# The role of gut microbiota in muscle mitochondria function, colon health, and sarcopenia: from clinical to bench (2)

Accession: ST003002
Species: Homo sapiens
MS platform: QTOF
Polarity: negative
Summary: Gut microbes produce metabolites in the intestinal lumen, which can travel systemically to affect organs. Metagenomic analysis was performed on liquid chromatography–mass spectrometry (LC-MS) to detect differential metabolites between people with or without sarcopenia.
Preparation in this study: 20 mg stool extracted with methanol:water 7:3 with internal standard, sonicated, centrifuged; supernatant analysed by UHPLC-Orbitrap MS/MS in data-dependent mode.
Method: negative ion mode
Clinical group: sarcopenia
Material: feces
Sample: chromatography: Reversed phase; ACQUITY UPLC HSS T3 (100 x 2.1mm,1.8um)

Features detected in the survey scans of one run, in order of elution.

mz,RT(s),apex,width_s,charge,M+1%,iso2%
268.953,321,3.0e2,2,-,-,-
307.050,322,1.0e3,4,-,-,-
174.121,322,5.7e2,23,-,-,-
430.223,322,3.6e2,4,-,-,-
256.821,322,3.5e2,19,-,-,-
299.186,322,3.3e2,8,-,-,-
547.327,322,1.5e3,4,1,34,-
583.303,322,1.1e3,4,-,-,-
689.336,323,3.5e2,5,-,-,-
335.160,323,3.0e2,7,-,-,-
465.284,323,1.3e3,3,1,34,-
655.332,323,5.0e2,15,-,-,-
641.351,323,4.1e2,3,-,-,-
503.336,323,2.5e2,2,-,-,-
178.834,324,6.8e2,45,-,-,-
347.243,324,4.7e2,2,-,-,-
297.983,324,3.8e2,21,-,-,-
305.150,324,4.1e2,5,-,-,-
407.174,324,3.4e2,8,-,-,-
427.232,325,3.1e2,12,-,-,-
407.279,325,1.0e3,4,-,-,-
203.832,325,5.0e2,36,-,-,-
443.257,325,4.6e2,9,-,-,-
391.178,325,4.3e2,34,-,-,-
355.175,325,4.1e2,3,-,-,-
401.253,325,4.1e2,9,-,-,-
371.242,326,4.1e2,9,-,-,-
158.847,326,3.4e2,21,-,-,-
220.846,327,4.2e2,37,-,-,-
609.328,327,4.4e2,3,-,-,-
430.224,328,4.4e2,6,-,-,-
363.942,328,3.0e2,13,-,-,-
981.014,328,2.8e2,5,-,-,-
194.928,329,8.4e2,97,-,-,-
637.321,329,7.3e2,6,-,-,-
259.154,329,5.2e2,6,-,-,-
157.087,329,3.0e2,4,-,-,-
625.321,329,4.9e2,7,-,-,-
285.113,330,7.3e2,3,-,-,-
229.144,330,4.6e2,44,-,-,-
385.169,330,4.0e2,13,-,-,-
607.310,330,3.5e2,6,-,-,-
381.191,330,2.5e2,8,-,-,-
436.088,331,6.0e2,3,-,-,-
393.228,331,3.8e2,13,-,-,-
179.842,331,3.4e2,4,-,-,-
537.179,331,1.5e3,4,1,34,-
305.186,331,5.8e2,3,-,-,-
321.180,331,4.6e2,2,-,-,-
409.222,331,4.3e2,34,-,-,-
174.997,332,1.5e3,3,-,-,-
299.185,332,2.5e2,5,-,-,-
225.112,332,1.1e3,3,-,-,-
441.241,332,9.0e2,4,-,-,-
468.259,332,6.9e2,4,-,-,-
181.123,332,4.5e2,3,-,-,-
217.850,332,3.5e2,29,-,-,-
325.165,332,3.5e2,9,-,-,-
339.181,332,3.0e2,4,-,-,-
387.108,333,3.9e2,2,-,-,-
412.139,333,4.5e2,6,-,-,-
201.025,333,4.1e2,28,-,-,-
323.161,333,3.2e2,3,-,-,-
611.342,334,8.0e2,4,-,-,-
387.238,334,3.3e2,7,-,-,-
609.327,334,3.0e2,4,-,-,-
210.950,334,2.7e2,4,-,-,-
125.874,334,3.5e2,25,-,-,-
307.165,335,8.0e2,5,-,-,-
436.222,335,5.8e2,3,-,-,-
467.266,335,5.1e2,13,-,-,-
395.243,335,4.2e2,16,-,-,-
678.296,335,3.7e2,3,-,-,-
704.311,335,3.6e2,3,-,-,-
671.327,335,2.7e2,5,-,-,-
227.129,335,1.5e3,4,-,-,-
527.267,335,9.2e2,3,1,43,34
469.279,335,4.8e2,4,-,-,-
343.121,335,3.0e2,3,-,-,-
531.225,336,3.9e2,2,-,-,-
657.346,336,5.2e2,2,-,-,-
335.196,336,5.0e2,2,-,-,-
339.993,336,4.5e2,2,-,-,-
674.341,336,4.5e2,20,-,-,-
781.330,336,2.8e2,2,-,-,-
639.337,337,1.1e3,4,1,44,-
197.118,337,7.7e2,3,-,-,-
315.181,337,5.6e2,9,-,-,-
718.334,337,5.0e2,4,-,-,-
261.168,337,3.6e2,18,-,-,-
241.144,337,4.1e2,43,-,-,-
383.206,338,4.7e2,43,-,-,-
179.842,338,2.8e2,5,-,-,-
481.279,338,2.7e2,5,-,-,-
170.997,338,1.5e3,4,-,-,-
172.994,338,6.4e2,3,-,-,-
367.211,338,6.0e2,17,-,-,-
500.238,338,3.9e2,2,-,-,-
487.236,339,6.8e2,5,1,41,-
439.243,339,4.9e2,8,-,-,-
366.072,339,4.3e2,2,-,-,-
170.885,339,3.9e2,11,-,-,-
501.237,339,2.6e2,3,-,-,-
327.217,339,8.1e2,6,-,-,-
258.819,339,3.5e2,13,-,-,-
173.013,339,3.5e2,20,-,-,-
210.949,339,3.1e2,5,-,-,-
423.240,339,2.8e2,3,-,-,-
466.264,340,1.2e3,7,-,-,-
201.802,340,8.4e2,134,-,-,-
430.224,340,4.9e2,7,-,-,-
441.244,340,4.5e2,10,-,-,-
127.871,340,2.7e2,3,-,-,-
223.840,340,7.3e2,39,-,-,-
271.155,340,6.4e2,6,-,-,-
360.108,341,4.4e2,2,-,-,-
297.113,341,4.1e2,2,-,-,-
198.907,341,3.7e2,27,-,-,-
395.204,341,3.0e2,4,-,-,-
393.226,341,3.0e2,6,-,-,-
677.294,342,8.6e2,8,1,41,39
704.312,342,4.4e2,8,-,-,-
103.977,342,3.4e2,7,-,-,-
327.181,342,3.3e2,7,-,-,-
413.255,342,8.8e2,5,-,-,-
440.275,342,7.2e2,3,-,-,-
642.318,342,5.0e2,13,-,-,-
116.908,342,4.1e2,6,-,-,-
259.816,343,1.2e3,43,-,-,-
675.324,343,4.9e2,14,-,-,-
443.258,343,4.0e2,5,-,-,-
470.275,343,3.3e2,2,-,-,-
589.168,343,3.2e2,2,-,-,-
671.363,343,3.0e2,7,-,-,-
409.189,343,1.3e3,9,-,-,-
407.279,343,1.2e3,4,-,-,-
164.836,344,1.3e3,131,-,-,-
218.079,344,4.3e2,2,-,-,-
299.185,344,3.8e2,10,-,-,-
461.253,344,3.3e2,2,-,-,-
127.113,345,8.2e2,37,-,-,-
183.139,345,7.0e2,3,-,-,-
364.940,345,6.7e2,4,-,-,-
611.343,345,6.1e2,3,-,-,-
160.110,345,4.7e2,2,-,-,-
639.337,345,4.6e2,3,-,-,-
366.937,345,4.1e2,2,-,-,-
423.237,345,3.4e2,4,-,-,-
268.953,345,3.4e2,5,-,-,-
407.174,345,3.1e2,9,-,-,-
313.111,345,4.1e2,6,-,-,-
349.174,345,3.3e2,8,-,-,-
625.321,346,3.4e2,2,-,-,-
363.941,346,2.7e2,4,-,-,-
641.318,346,1.0e3,10,-,-,-
429.067,346,6.0e2,3,-,-,-
283.118,346,5.1e2,2,-,-,-
656.323,346,4.2e2,18,-,-,-
255.159,346,3.1e2,11,-,-,-
129.092,347,1.2e3,29,-,-,-
201.113,347,4.9e2,3,-,-,-
704.347,347,5.9e2,4,-,-,-
655.332,347,4.5e2,5,-,-,-
323.160,347,4.1e2,7,-,-,-
434.206,347,2.9e2,3,-,-,-
436.224,348,3.7e2,4,-,-,-
387.184,348,1.3e3,5,-,-,-
218.006,348,2.9e2,5,-,-,-
261.163,349,3.0e2,5,-,-,-
158.847,349,2.9e2,4,-,-,-
413.198,349,2.6e2,3,-,-,-
395.080,351,1.4e3,3,-,-,-
595.231,351,1.3e3,3,1,40,-
253.123,351,1.3e3,3,-,-,-
307.166,351,7.1e2,3,-,-,-
443.256,351,6.8e2,3,-,-,-
319.095,351,6.8e2,3,-,-,-
107.051,351,6.7e2,2,-,-,-
189.056,351,6.1e2,3,-,-,-
405.283,351,3.8e2,4,-,-,-
418.114,351,3.2e2,2,-,-,-
342.098,351,1.2e3,4,-,-,-
391.178,351,3.0e2,8,-,-,-
329.233,352,8.2e2,7,-,-,-
151.077,352,5.6e2,3,-,-,-
117.020,352,5.0e2,186,-,-,-
453.248,353,4.0e2,20,-,-,-
192.958,354,9.5e2,109,-,-,-
467.265,354,3.7e2,3,-,-,-
241.145,354,3.6e2,14,-,-,-
527.267,354,3.3e2,11,-,-,-
329.066,354,1.3e3,5,-,-,-
256.822,355,3.9e2,14,-,-,-
593.296,355,4.5e2,2,-,-,-
194.956,355,3.0e2,6,-,-,-
359.206,356,3.3e2,4,-,-,-
397.222,356,3.1e2,7,-,-,-
217.850,356,3.1e2,8,-,-,-
605.295,356,2.8e2,3,-,-,-
158.847,356,2.8e2,7,-,-,-
149.061,356,2.5e2,4,-,-,-
339.180,356,5.6e2,22,-,-,-
367.211,356,5.3e2,6,-,-,-
211.946,356,3.9e2,5,-,-,-
672.322,357,6.6e2,6,1,54,-
645.303,357,6.0e2,5,-,-,-
268.953,357,4.5e2,10,-,-,-
173.013,357,3.3e2,8,-,-,-
319.166,357,3.0e2,4,-,-,-
369.227,358,6.1e2,11,-,-,-
607.311,358,4.0e2,6,-,-,-
187.096,358,4.9e2,7,-,-,-
437.253,358,4.5e2,31,-,-,-
479.263,358,3.2e2,6,-,-,-
481.278,358,3.0e2,5,-,-,-
323.183,359,1.1e3,3,-,-,-
364.197,359,1.0e3,3,1,35,-
283.191,359,6.6e2,3,-,-,-
402.144,359,4.3e2,2,-,-,-
393.194,360,1.3e3,22,-,-,-
386.174,360,4.6e2,4,-,-,-
385.169,360,5.0e2,4,-,-,-
257.082,360,3.5e2,2,-,-,-
210.949,361,4.8e2,11,-,-,-
103.977,361,3.9e2,8,-,-,-
633.310,361,3.7e2,2,-,-,-
363.941,361,2.8e2,14,-,-,-
343.212,362,4.1e2,12,-,-,-
220.846,362,3.9e2,15,-,-,-
485.184,362,2.9e2,2,-,-,-
119.947,362,2.9e2,5,-,-,-
395.243,362,7.6e2,5,-,-,-
515.267,362,5.2e2,5,-,-,-
389.985,363,1.2e3,3,-,-,-
349.093,363,4.9e2,3,-,-,-
327.113,363,4.8e2,2,-,-,-
110.984,363,2.7e2,3,-,-,-
391.982,363,1.2e3,3,-,-,-
167.144,363,1.1e3,3,-,-,-
314.117,363,8.0e2,3,-,-,-
481.278,363,5.8e2,9,-,-,-
394.242,363,5.1e2,5,-,-,-
453.248,363,4.2e2,10,-,-,-
673.343,363,2.5e2,7,-,-,-
407.279,364,1.1e3,3,-,-,-
273.162,364,4.3e2,2,-,-,-
439.268,364,5.3e2,38,-,-,-
325.201,364,5.1e2,20,-,-,-
268.953,364,3.4e2,4,-,-,-
211.946,364,2.9e2,4,-,-,-
467.300,365,5.1e2,12,-,-,-
114.934,365,2.7e2,4,-,-,-
391.178,366,3.1e2,3,-,-,-
115.077,366,2.8e2,3,-,-,-
487.231,366,1.1e3,3,-,-,-
305.174,366,6.6e2,3,-,-,-
590.113,366,5.5e2,2,-,-,-
563.215,366,5.2e2,3,-,-,-
492.279,366,4.9e2,3,-,-,-
566.189,366,4.5e2,2,-,-,-
550.224,367,5.9e2,3,-,-,-
385.221,367,5.2e2,12,-,-,-
371.190,367,2.9e2,4,-,-,-
341.196,368,7.1e2,14,-,-,-
403.269,368,5.7e2,5,-,-,-
287.222,368,9.3e2,3,-,-,-
423.271,368,3.5e2,9,-,-,-
409.223,368,3.3e2,14,-,-,-
158.847,368,3.3e2,7,-,-,-
981.016,368,3.1e2,16,-,-,-
363.941,368,3.1e2,3,-,-,-
639.337,368,2.9e2,2,-,-,-
319.165,369,2.8e2,4,-,-,-
371.880,369,9.8e2,3,-,-,-
256.025,369,9.5e2,4,-,-,-
373.878,369,9.2e2,3,-,-,-
493.280,369,3.5e2,5,-,-,-
405.263,370,6.7e2,5,-,-,-
441.241,370,3.4e2,7,-,-,-
327.217,371,4.4e2,36,-,-,-
367.224,371,4.8e2,10,-,-,-
193.816,371,4.5e2,132,-,-,-
465.286,371,3.8e2,6,-,-,-
173.118,372,2.4e2,3,-,-,-
411.237,372,6.8e2,10,-,-,-
371.242,372,4.8e2,14,-,-,-
393.274,372,4.2e2,3,-,-,-
311.186,373,6.2e2,2,-,-,-
255.153,373,4.5e2,2,-,-,-
393.227,373,3.8e2,6,-,-,-
483.293,373,3.3e2,16,-,-,-
281.174,373,3.2e2,3,-,-,-
287.080,373,1.3e3,3,-,-,-
451.269,373,1.1e3,3,-,-,-
290.055,373,9.0e2,3,-,-,-
394.243,373,7.2e2,10,-,-,-
214.070,373,6.8e2,3,-,-,-
441.284,373,5.6e2,39,-,-,-
187.051,373,4.2e2,2,-,-,-
203.832,374,5.5e2,56,-,-,-
363.942,374,3.2e2,2,-,-,-
353.196,374,2.5e2,5,-,-,-
249.015,374,1.1e3,4,-,-,-
559.275,374,8.2e2,4,-,-,-
159.045,374,7.0e2,4,-,-,-
522.233,374,6.4e2,3,-,-,-
459.238,375,1.2e3,3,-,-,-
204.030,375,5.5e2,3,-,-,-
336.136,375,4.7e2,2,-,-,-
300.160,375,8.3e2,3,-,-,-
424.050,375,6.3e2,3,-,-,-
359.076,375,5.7e2,5,-,-,-
171.102,375,2.4e2,4,-,-,-
426.046,376,3.6e2,2,-,-,-
399.221,376,3.5e2,3,-,-,-
114.934,376,2.6e2,3,-,-,-
362.181,376,3.6e2,2,-,-,-
243.160,377,4.1e2,26,-,-,-
119.947,377,3.1e2,2,-,-,-
257.175,377,3.9e2,48,-,-,-
258.819,377,3.8e2,37,-,-,-
256.822,377,3.5e2,27,-,-,-
194.955,377,3.5e2,17,-,-,-
139.113,378,1.5e3,3,-,-,-
413.163,378,5.2e2,5,-,-,-
259.816,379,1.3e3,75,-,-,-
327.127,379,4.6e2,4,-,-,-
241.793,379,3.4e2,5,-,-,-
371.186,379,2.6e2,3,-,-,-
267.066,380,4.9e2,2,-,-,-
110.984,380,3.3e2,5,-,-,-
407.279,380,5.5e2,6,-,-,-
222.831,380,4.5e2,35,-,-,-
217.850,380,3.4e2,9,-,-,-
333.205,381,7.3e2,3,-,-,-
343.212,381,4.3e2,12,-,-,-
463.268,381,3.5e2,14,-,-,-
141.128,382,8.1e2,36,-,-,-
275.168,382,4.4e2,2,-,-,-
78.959,382,3.9e2,23,-,-,-
405.263,382,3.0e2,4,-,-,-
366.173,382,7.9e2,9,-,-,-
143.866,382,6.0e2,54,-,-,-
393.194,383,4.6e2,5,-,-,-
197.765,383,4.2e2,3,-,-,-
449.253,383,4.2e2,2,-,-,-
499.915,383,2.7e2,6,-,-,-
241.145,384,6.3e2,17,-,-,-
285.206,384,4.8e2,2,-,-,-
589.301,385,4.7e2,7,-,-,-
253.144,386,3.3e2,2,-,-,-
511.236,386,3.3e2,2,-,-,-
455.263,386,4.7e2,42,-,-,-
471.239,386,3.0e2,6,-,-,-
527.268,386,2.7e2,5,-,-,-
201.834,387,7.3e2,71,-,-,-
110.984,387,3.3e2,3,-,-,-
451.269,387,2.9e2,8,-,-,-
449.289,387,3.4e2,8,-,-,-
514.254,388,3.4e2,3,-,-,-
325.201,388,2.8e2,10,-,-,-
349.084,388,4.6e2,4,-,-,-
473.948,388,4.0e2,2,-,-,-
376.103,389,1.2e3,3,-,-,-
313.108,389,9.4e2,3,-,-,-
165.056,389,4.2e2,4,-,-,-
487.340,389,3.8e2,4,-,-,-
437.253,389,2.7e2,4,-,-,-
365.197,389,4.7e2,12,-,-,-
373.168,390,4.9e2,8,-,-,-
392.228,390,3.3e2,3,-,-,-
114.934,391,3.7e2,4,-,-,-
297.169,392,4.9e2,3,-,-,-
291.159,393,1.1e3,3,-,-,-
343.212,393,4.8e2,6,-,-,-
197.117,394,4.8e2,3,-,-,-
336.143,394,4.0e2,2,-,-,-
211.000,394,3.1e2,7,-,-,-
299.165,394,4.7e2,2,-,-,-
362.160,394,4.6e2,2,-,-,-
217.850,394,3.1e2,4,-,-,-
194.956,395,4.1e2,2,-,-,-
224.826,395,3.4e2,10,-,-,-
222.830,395,4.5e2,11,-,-,-
220.846,395,3.4e2,28,-,-,-
490.264,396,3.4e2,2,-,-,-
503.335,396,6.3e2,4,-,-,-
539.312,397,3.7e2,3,-,-,-
257.176,397,3.6e2,3,-,-,-
449.289,398,2.9e2,4,-,-,-
367.211,398,4.0e2,17,-,-,-
499.916,398,2.4e2,5,-,-,-
329.233,399,1.1e3,14,-,-,-
514.264,399,7.8e2,3,-,-,-
487.246,399,4.0e2,2,-,-,-
392.227,399,3.0e2,6,-,-,-
369.173,399,2.7e2,3,-,-,-
399.183,399,1.5e3,4,1,24,-
405.263,399,1.5e3,4,1,30,-
365.202,399,3.5e2,3,-,-,-
